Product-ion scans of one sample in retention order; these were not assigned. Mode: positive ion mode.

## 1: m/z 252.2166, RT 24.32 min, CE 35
- 207.1078 / 100
- 233.9507 / 38
- 210.9765 / 25
- 235.0856 / 6
- 228.9387 / 5

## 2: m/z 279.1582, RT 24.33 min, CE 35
- 204.7915 / 100
- 148.9070 / 28
- 261.1865 / 16
- 237.9954 / 12
- 237.2574 / 8
- 166.9213 / 6
- 233.1193 / 6
- 243.2997 / 3

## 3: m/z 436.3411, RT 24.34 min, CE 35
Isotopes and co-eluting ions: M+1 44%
- 392.0498 / 100
- 391.0648 / 14
- 418.9932 / 6
- 395.8705 / 3
- 377.9427 / 3
- 148.9324 / 3

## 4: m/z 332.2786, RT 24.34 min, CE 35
- 313.9402 / 100
- 290.8756 / 26
- 268.7448 / 20
- 273.1105 / 18
- 255.8533 / 14
- 314.7384 / 11
- 287.2227 / 11
- 300.7686 / 9
- 246.3042 / 9
- 296.9417 / 8
- 154.8985 / 8
- 291.7689 / 7
- 295.7859 / 6
- 316.0268 / 4
- 97.1146 / 4
- 205.9640 / 4
- 190.8363 / 4
- 219.7558 / 3

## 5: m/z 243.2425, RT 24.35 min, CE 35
- 198.1476 / 100
- 225.0501 / 52
- 201.9707 / 27
- 200.9073 / 15
- 187.0435 / 12
- 171.1689 / 10
- 196.9556 / 10
- 206.8866 / 9
- 152.8296 / 6
- 217.2645 / 6
- 215.1807 / 6
- 226.2123 / 5
- 179.0309 / 4
- 123.0375 / 4
- 96.9909 / 4
- 188.0161 / 3
- 198.9663 / 3

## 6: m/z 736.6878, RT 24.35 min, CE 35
- 667.6387 / 100

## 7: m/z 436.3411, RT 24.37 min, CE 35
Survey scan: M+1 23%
- 390.9944 / 100

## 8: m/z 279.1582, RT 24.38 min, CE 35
- 204.7841 / 100
- 149.0360 / 25
- 237.8077 / 19
- 261.0546 / 10
- 167.0615 / 5
- 201.1020 / 4
- 250.8599 / 4
- 233.1061 / 3

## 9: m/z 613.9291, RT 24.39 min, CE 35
- 567.9714 / 100
- 359.3833 / 71
- 596.0600 / 58
- 358.3945 / 43
- 524.2070 / 43
- 533.9523 / 40
- 527.9714 / 30
- 597.3266 / 28
- 572.7024 / 25
- 452.0990 / 22

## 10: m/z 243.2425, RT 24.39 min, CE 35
- 198.2247 / 100
- 225.1846 / 81
- 200.8862 / 17
- 201.9754 / 15
- 197.0357 / 11
- 183.1608 / 9
- 207.0965 / 8
- 173.1647 / 6
- 126.9671 / 5
- 171.0394 / 5
- 117.0000 / 5
- 151.1943 / 5
- 179.1376 / 3
- 198.9975 / 3
- 147.0684 / 3

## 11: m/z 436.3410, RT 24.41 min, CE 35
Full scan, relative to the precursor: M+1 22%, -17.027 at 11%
- 391.0085 / 100
- 390.4072 / 10

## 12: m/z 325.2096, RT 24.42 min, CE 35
- 269.1872 / 100
- 268.1731 / 45
- 279.9839 / 4
- 307.0367 / 4

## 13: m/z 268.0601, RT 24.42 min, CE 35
- 250.2375 / 100
- 226.9846 / 48
- 222.9943 / 39
- 251.1605 / 37
- 211.9689 / 35
- 152.0921 / 29
- 252.0936 / 26
- 210.8610 / 19
- 96.9082 / 16
- 193.0534 / 16
- 123.0608 / 15
- 109.1169 / 12
- 244.7683 / 12
- 147.1003 / 11
- 95.0037 / 11
- 226.1107 / 10
- 174.9529 / 9
- 191.1966 / 8

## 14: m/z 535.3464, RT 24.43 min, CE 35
- 519.2264 / 100
- 281.2216 / 40
- 267.1122 / 11
- 298.7988 / 9
- 516.5579 / 8
- 282.9927 / 4
- 265.2871 / 4

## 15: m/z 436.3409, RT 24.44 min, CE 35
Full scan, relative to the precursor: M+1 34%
- 391.0051 / 100
- 390.3838 / 14

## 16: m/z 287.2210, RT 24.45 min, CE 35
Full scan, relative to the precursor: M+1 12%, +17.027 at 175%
- 271.0661 / 100
- 269.0552 / 96
- 272.8734 / 63
- 199.1579 / 54
- 270.3405 / 51
- 224.9581 / 35
- 241.1537 / 32
- 174.9529 / 31
- 222.9937 / 30
- 217.2536 / 19
- 124.9727 / 17
- 111.0514 / 14
- 213.1643 / 14
- 188.9532 / 13
- 244.9770 / 12
- 187.0988 / 10
- 259.1366 / 10
- 108.9561 / 9

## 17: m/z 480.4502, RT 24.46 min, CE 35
- 439.7148 / 100
- 420.2278 / 74
- 436.3126 / 61
- 417.7321 / 52
- 463.2327 / 49
- 434.0345 / 45
- 434.7723 / 34
- 435.6988 / 32
- 168.0849 / 25
- 406.2184 / 24

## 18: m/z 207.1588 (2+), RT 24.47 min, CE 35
- 151.0841 / 100
- 133.0548 / 48
- 145.0562 / 33
- 88.9487 / 20
- 189.1077 / 13
- 190.9779 / 3

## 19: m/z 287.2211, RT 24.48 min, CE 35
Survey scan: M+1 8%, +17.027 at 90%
- 270.8892 / 100
- 269.0877 / 46
- 225.0771 / 43
- 269.9831 / 42
- 199.1554 / 39
- 245.2645 / 27
- 272.9905 / 27
- 175.0281 / 24
- 229.1750 / 18
- 271.9796 / 15
- 241.8367 / 15
- 223.0370 / 14
- 241.1328 / 10
- 177.0698 / 10
- 171.1763 / 9
- 124.9562 / 9
- 163.0335 / 9
- 245.9872 / 8

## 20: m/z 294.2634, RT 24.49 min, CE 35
- 249.0493 / 100
- 276.0516 / 7

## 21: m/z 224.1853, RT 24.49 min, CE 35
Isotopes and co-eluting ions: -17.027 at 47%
- 207.0970 / 100
- 182.8960 / 78
- 208.0915 / 30
- 200.8273 / 6
- 204.0477 / 6
- 177.9052 / 4

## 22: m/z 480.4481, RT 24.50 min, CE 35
- 467.9754 / 100
- 337.1022 / 94
- 463.5611 / 82
- 461.8001 / 55
- 143.0755 / 50
- 434.0678 / 47
- 395.1195 / 36
- 442.8582 / 23
- 450.8380 / 18

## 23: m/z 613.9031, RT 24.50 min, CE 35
- 595.1675 / 100
- 509.9192 / 54
- 577.5175 / 42
- 554.1381 / 35
- 572.8499 / 29

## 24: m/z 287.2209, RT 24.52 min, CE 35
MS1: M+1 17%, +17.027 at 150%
- 270.9990 / 100
- 269.1199 / 99
- 224.9486 / 61
- 174.9090 / 57
- 270.2852 / 44
- 245.8779 / 39
- 186.9254 / 39
- 271.8185 / 34
- 272.8985 / 25
- 124.9118 / 23
- 147.1074 / 22
- 222.8878 / 20
- 188.9090 / 12
- 128.9460 / 8
- 154.8554 / 8
- 265.9240 / 8
- 159.0479 / 8
- 240.9683 / 7

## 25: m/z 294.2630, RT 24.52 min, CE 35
- 249.0677 / 100
- 275.9854 / 7

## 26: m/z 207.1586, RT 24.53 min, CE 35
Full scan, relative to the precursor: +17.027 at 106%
- 150.9805 / 100
- 132.9621 / 53
- 145.0838 / 32
- 88.9473 / 27
- 189.1378 / 10
- 190.9123 / 4

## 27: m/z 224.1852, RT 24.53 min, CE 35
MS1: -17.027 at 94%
- 207.0590 / 100
- 182.8237 / 89
- 208.0945 / 27
- 206.0309 / 6
- 177.9496 / 5
- 164.9452 / 4
- 200.8620 / 4

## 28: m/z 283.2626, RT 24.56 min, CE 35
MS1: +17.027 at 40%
- 265.1534 / 100
- 247.2847 / 49
- 95.0148 / 21
- 149.0294 / 15
- 135.0743 / 15
- 109.0696 / 14
- 267.0187 / 14
- 121.0447 / 11
- 151.1547 / 9
- 165.1241 / 9
- 97.0824 / 7
- 163.0905 / 6
- 106.9759 / 6
- 241.2539 / 6
- 227.1807 / 6
- 137.1277 / 5
- 177.0890 / 5
- 268.0329 / 5

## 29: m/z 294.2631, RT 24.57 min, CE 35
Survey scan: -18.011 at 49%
- 249.0569 / 100
- 276.1127 / 6
- 230.9524 / 4

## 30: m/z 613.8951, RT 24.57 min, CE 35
- 575.6567 / 100
- 578.0110 / 47
- 550.2022 / 37
- 586.7485 / 30
- 595.1935 / 26
- 540.5986 / 18
- 373.8984 / 18

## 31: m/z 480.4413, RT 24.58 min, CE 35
- 462.9145 / 100
- 234.9409 / 70
- 305.0728 / 66
- 465.0576 / 54
- 421.0154 / 49
- 456.5521 / 44
- 314.7798 / 38
- 461.5620 / 30
- 400.8430 / 25
- 417.0903 / 18

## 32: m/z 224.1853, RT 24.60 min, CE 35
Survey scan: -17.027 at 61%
- 207.0753 / 100
- 182.8684 / 80
- 208.0977 / 23
- 178.0446 / 6
- 205.9094 / 6
- 200.8600 / 4

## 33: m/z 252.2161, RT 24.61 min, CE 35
- 207.0774 / 100
- 234.0203 / 52
- 210.9694 / 38
- 228.9614 / 6
- 223.9115 / 5

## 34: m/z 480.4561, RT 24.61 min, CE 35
- 439.8224 / 100
- 445.1598 / 76
- 457.2024 / 70
- 391.9731 / 62
- 444.1944 / 57
- 267.1073 / 40
- 461.7736 / 40
- 392.8631 / 37
- 468.9882 / 35
- 421.1893 / 32
- 463.3736 / 25

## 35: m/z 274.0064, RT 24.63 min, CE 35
- 256.1146 / 100
- 232.7917 / 54
- 255.2097 / 24
- 149.0893 / 22
- 203.0580 / 21
- 231.1370 / 20
- 163.0699 / 20
- 201.1106 / 18
- 217.1499 / 16
- 215.0215 / 16
- 259.9897 / 13
- 226.1957 / 11
- 218.1591 / 11
- 234.8994 / 9
- 142.9813 / 8
- 187.1032 / 6
- 229.1091 / 5
- 216.1838 / 5

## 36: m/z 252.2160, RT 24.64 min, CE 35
- 207.1827 / 100
- 234.0148 / 28
- 210.9523 / 26
- 235.2747 / 4

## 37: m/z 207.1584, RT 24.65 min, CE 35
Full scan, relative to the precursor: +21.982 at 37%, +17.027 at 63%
- 151.0433 / 100
- 133.0482 / 49
- 145.0151 / 28
- 89.0182 / 17
- 189.0905 / 8

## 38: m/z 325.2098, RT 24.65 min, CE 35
- 269.2176 / 100
- 268.1565 / 40
- 307.0269 / 3
- 213.1105 / 3

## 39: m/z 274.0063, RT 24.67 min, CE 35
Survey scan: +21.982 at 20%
- 229.1163 / 100
- 162.9618 / 62
- 217.1676 / 61
- 232.7790 / 46
- 148.9013 / 42
- 95.0031 / 40
- 256.9557 / 36
- 211.1151 / 27
- 203.2200 / 25
- 123.0607 / 22
- 161.0791 / 19
- 197.9156 / 16
- 107.0057 / 16
- 244.8905 / 14
- 201.1249 / 12
- 216.1747 / 12
- 122.0618 / 11
- 148.0004 / 8

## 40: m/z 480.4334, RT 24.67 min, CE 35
- 420.8548 / 100
- 463.0657 / 89
- 439.1570 / 56
- 392.9376 / 46
- 434.2130 / 41
- 461.8777 / 29
- 465.4274 / 28
- 443.9695 / 26
- 427.9442 / 22
- 399.0653 / 17

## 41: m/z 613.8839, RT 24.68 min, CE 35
- 358.1095 / 100
- 585.7358 / 77
- 596.3813 / 49
- 555.1489 / 45
- 569.8817 / 43
- 537.8893 / 32
- 497.0510 / 27
- 595.6417 / 21

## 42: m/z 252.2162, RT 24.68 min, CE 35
- 207.1491 / 100
- 234.0400 / 31
- 210.9884 / 26
- 228.9677 / 5
- 150.9259 / 4

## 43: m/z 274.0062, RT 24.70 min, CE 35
- 256.2096 / 100
- 203.1216 / 72
- 163.1513 / 62
- 122.9736 / 57
- 245.9045 / 56
- 232.8944 / 45
- 121.0745 / 43
- 164.1625 / 42
- 257.1534 / 41
- 177.1329 / 38
- 228.9537 / 34
- 232.1623 / 32
- 211.1181 / 26
- 241.8087 / 24
- 184.9914 / 24
- 149.1977 / 24
- 216.8113 / 24
- 134.9813 / 22

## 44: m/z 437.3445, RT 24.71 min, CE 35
- 392.0701 / 100
- 391.0141 / 16
- 396.0643 / 5
- 419.2042 / 4
- 422.8402 / 4
- 421.4210 / 3

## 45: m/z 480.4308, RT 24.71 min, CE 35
- 461.9087 / 100
- 438.8313 / 84
- 465.1422 / 55
- 415.9666 / 53
- 459.7585 / 35
- 265.9907 / 26
- 306.3313 / 22
- 456.7738 / 22
- 388.9764 / 22
- 305.7206 / 16

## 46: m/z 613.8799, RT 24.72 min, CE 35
- 471.0447 / 100
- 587.6804 / 77
- 596.2712 / 63
- 556.6229 / 42
- 356.0078 / 37
- 595.5488 / 29
- 355.1133 / 22
- 358.0988 / 18

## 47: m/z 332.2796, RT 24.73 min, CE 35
- 313.9202 / 100
- 290.7538 / 40
- 255.9803 / 18
- 316.9813 / 15
- 314.6590 / 15
- 253.9496 / 14
- 263.1799 / 14
- 286.9265 / 13
- 252.9622 / 12
- 180.9326 / 12
- 107.0242 / 7
- 308.3379 / 7
- 176.1114 / 5
- 112.9992 / 5
- 225.9555 / 4
- 223.1093 / 3
- 283.9064 / 3
- 301.8203 / 3

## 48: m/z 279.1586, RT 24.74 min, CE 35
- 204.9383 / 100
- 148.9910 / 35
- 237.7418 / 28
- 261.0184 / 20
- 166.9618 / 14
- 233.0196 / 5
- 121.0632 / 3

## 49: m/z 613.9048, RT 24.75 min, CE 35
- 587.8348 / 100
- 521.1231 / 60
- 589.8302 / 56
- 599.6455 / 39
- 571.4321 / 31
- 596.0947 / 31

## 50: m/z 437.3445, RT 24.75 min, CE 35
- 392.0463 / 100
- 391.1111 / 28
- 148.9695 / 4

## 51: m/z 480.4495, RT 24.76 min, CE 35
- 463.0359 / 100
- 462.1841 / 97
- 370.2078 / 46
- 434.1449 / 40
- 438.6866 / 35
- 461.1504 / 30
- 452.8578 / 28
- 366.0256 / 27
- 424.8875 / 17

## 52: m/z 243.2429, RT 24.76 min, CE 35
- 198.1597 / 100
- 225.0362 / 81
- 201.9386 / 16
- 197.2287 / 12
- 200.9902 / 8
- 187.1743 / 8
- 207.0794 / 7
- 135.0523 / 6
- 198.9701 / 4

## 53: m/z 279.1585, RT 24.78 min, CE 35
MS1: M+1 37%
- 204.8604 / 100
- 237.8785 / 28
- 148.9289 / 27
- 261.0492 / 10
- 166.9636 / 7
- 243.2465 / 4

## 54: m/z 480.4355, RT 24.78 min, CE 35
- 441.3796 / 100
- 421.8174 / 90
- 462.8803 / 90
- 461.9218 / 75
- 400.9319 / 50
- 345.1255 / 41
- 434.2268 / 40
- 420.7684 / 37
- 388.6664 / 35
- 465.0845 / 35
- 436.1225 / 27
- 426.7272 / 14

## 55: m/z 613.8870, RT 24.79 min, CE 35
- 595.8218 / 100
- 508.2215 / 37
- 357.0273 / 25

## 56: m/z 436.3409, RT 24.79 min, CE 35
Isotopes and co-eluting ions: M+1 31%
- 392.0727 / 100
- 391.1516 / 25
- 395.8777 / 9
- 261.0039 / 7
- 149.1413 / 6
- 419.0074 / 4

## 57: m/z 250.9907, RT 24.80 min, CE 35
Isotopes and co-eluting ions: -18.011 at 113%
- 232.9891 / 100
- 235.0383 / 5
- 209.9025 / 5
- 227.7915 / 4
- 236.0378 / 3

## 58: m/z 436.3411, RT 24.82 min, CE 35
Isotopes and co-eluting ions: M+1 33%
- 391.1335 / 100
- 278.8831 / 4

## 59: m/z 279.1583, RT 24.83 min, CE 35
- 204.8431 / 100
- 149.0021 / 30
- 238.0316 / 17
- 261.1802 / 10
- 167.1162 / 7
- 237.2395 / 7
- 232.9648 / 6
- 201.0555 / 4

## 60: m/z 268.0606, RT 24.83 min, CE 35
- 226.8926 / 100
- 223.1213 / 51
- 251.0047 / 35
- 95.0242 / 33
- 251.9862 / 26
- 195.7958 / 20
- 179.9560 / 18
- 212.2019 / 18
- 177.1138 / 17
- 252.9777 / 17
- 109.0019 / 17
- 222.2363 / 16
- 179.1427 / 16
- 169.0594 / 14
- 185.2325 / 14
- 221.2801 / 13
- 245.0737 / 12
- 211.1954 / 10

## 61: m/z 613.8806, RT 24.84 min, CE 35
- 356.2339 / 100
- 595.8073 / 96
- 568.0974 / 83
- 571.1185 / 57
- 357.6804 / 52
- 493.1586 / 48
- 597.5421 / 25

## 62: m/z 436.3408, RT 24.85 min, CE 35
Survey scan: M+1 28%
- 390.9802 / 100
- 148.9687 / 3
- 390.3153 / 3

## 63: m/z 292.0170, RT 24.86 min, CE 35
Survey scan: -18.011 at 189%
- 251.0485 / 100
- 246.1520 / 58
- 205.0950 / 18
- 247.2341 / 17
- 163.0538 / 17
- 249.1935 / 15
- 277.0758 / 14
- 235.8926 / 14
- 233.2055 / 13
- 276.1107 / 11
- 235.2083 / 11
- 268.9218 / 11
- 213.2568 / 8
- 261.9271 / 7
- 165.2026 / 6
- 157.1167 / 5

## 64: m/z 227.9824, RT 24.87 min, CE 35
- 186.8855 / 100
- 210.0386 / 8
- 209.0274 / 8
- 135.0438 / 4

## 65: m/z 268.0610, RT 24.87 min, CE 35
- 250.0902 / 100
- 226.9166 / 74
- 249.2805 / 25
- 222.9897 / 24
- 225.1930 / 23
- 224.2730 / 17
- 251.1484 / 13
- 207.0112 / 10
- 155.1830 / 8
- 197.2254 / 8
- 95.0286 / 7
- 152.0628 / 6
- 123.0752 / 6
- 236.0946 / 6
- 231.1219 / 6
- 252.8905 / 5
- 175.2128 / 5
- 158.0144 / 5

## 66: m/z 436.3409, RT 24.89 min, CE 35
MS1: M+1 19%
- 391.0552 / 100

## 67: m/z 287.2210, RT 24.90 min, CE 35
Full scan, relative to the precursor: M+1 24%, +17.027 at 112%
- 270.9227 / 100
- 225.0371 / 38
- 270.0994 / 36
- 222.8786 / 25
- 163.1293 / 23
- 271.9704 / 22
- 245.9678 / 22
- 245.0143 / 17
- 110.9315 / 17
- 226.9538 / 16
- 186.9437 / 14
- 189.1494 / 11
- 213.2408 / 11
- 199.0624 / 11
- 242.9547 / 10
- 272.7969 / 9
- 122.9164 / 9
- 241.2709 / 9

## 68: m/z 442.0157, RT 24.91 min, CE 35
- 378.1992 / 100
- 368.9625 / 53
- 383.0367 / 50
- 315.3123 / 26
- 368.1451 / 25
- 385.0934 / 22
- 400.6536 / 15
- 395.7773 / 14
- 286.9426 / 12
- 399.9477 / 12
- 342.0380 / 12
- 431.4395 / 10
- 398.9212 / 8

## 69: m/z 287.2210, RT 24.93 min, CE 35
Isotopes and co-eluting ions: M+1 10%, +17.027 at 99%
- 270.9164 / 100
- 174.9195 / 55
- 224.8677 / 47
- 269.2684 / 44
- 273.1198 / 37
- 222.8633 / 33
- 245.9604 / 25
- 187.0887 / 19
- 268.1096 / 17
- 124.9921 / 15
- 241.1211 / 15
- 199.1707 / 15
- 248.8672 / 14
- 201.2122 / 12
- 258.9507 / 12
- 110.9609 / 11
- 201.9103 / 11
- 175.9608 / 9

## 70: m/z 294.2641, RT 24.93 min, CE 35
- 249.1154 / 100
- 275.9325 / 4
- 276.9138 / 3

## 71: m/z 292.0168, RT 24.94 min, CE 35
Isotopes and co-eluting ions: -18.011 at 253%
- 273.9250 / 100
- 249.2496 / 60
- 246.9554 / 26
- 208.0199 / 19
- 232.8890 / 19
- 273.3044 / 18
- 257.0751 / 9
- 123.0273 / 8
- 192.0277 / 7
- 211.9506 / 7
- 180.0110 / 7
- 187.1351 / 6
- 276.1588 / 6
- 179.1805 / 5
- 244.1817 / 5
- 259.8650 / 5
- 151.1142 / 5
- 269.1234 / 5

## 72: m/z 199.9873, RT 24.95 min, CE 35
- 158.9228 / 100
- 183.0731 / 11
- 98.0477 / 7
- 111.1334 / 7
- 82.9129 / 6
- 182.1071 / 6
- 84.0747 / 5
- 97.0430 / 5
- 68.9622 / 4
- 112.0975 / 4
- 107.0328 / 4
- 179.1104 / 3
- 115.1443 / 3

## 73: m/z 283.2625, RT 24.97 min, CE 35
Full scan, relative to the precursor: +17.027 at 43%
- 265.2197 / 100
- 247.2234 / 45
- 95.0183 / 20
- 135.0244 / 19
- 149.0627 / 19
- 267.0635 / 17
- 120.9030 / 10
- 163.1182 / 10
- 237.1040 / 9
- 109.0326 / 9
- 241.0886 / 8
- 137.0041 / 8
- 123.0837 / 6
- 96.9498 / 6
- 213.0972 / 5
- 268.0683 / 4
- 171.0827 / 4
- 155.0919 / 4

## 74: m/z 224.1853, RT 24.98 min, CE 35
- 207.0703 / 100
- 182.9210 / 73
- 208.0318 / 25
- 206.1793 / 10
- 178.0417 / 6
- 165.0029 / 5
- 204.0148 / 3

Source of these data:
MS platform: LTQ-FT (Thermo Fisher Scientific)
Sample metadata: a blank or control run
Study: LC-MS analysis of parsley
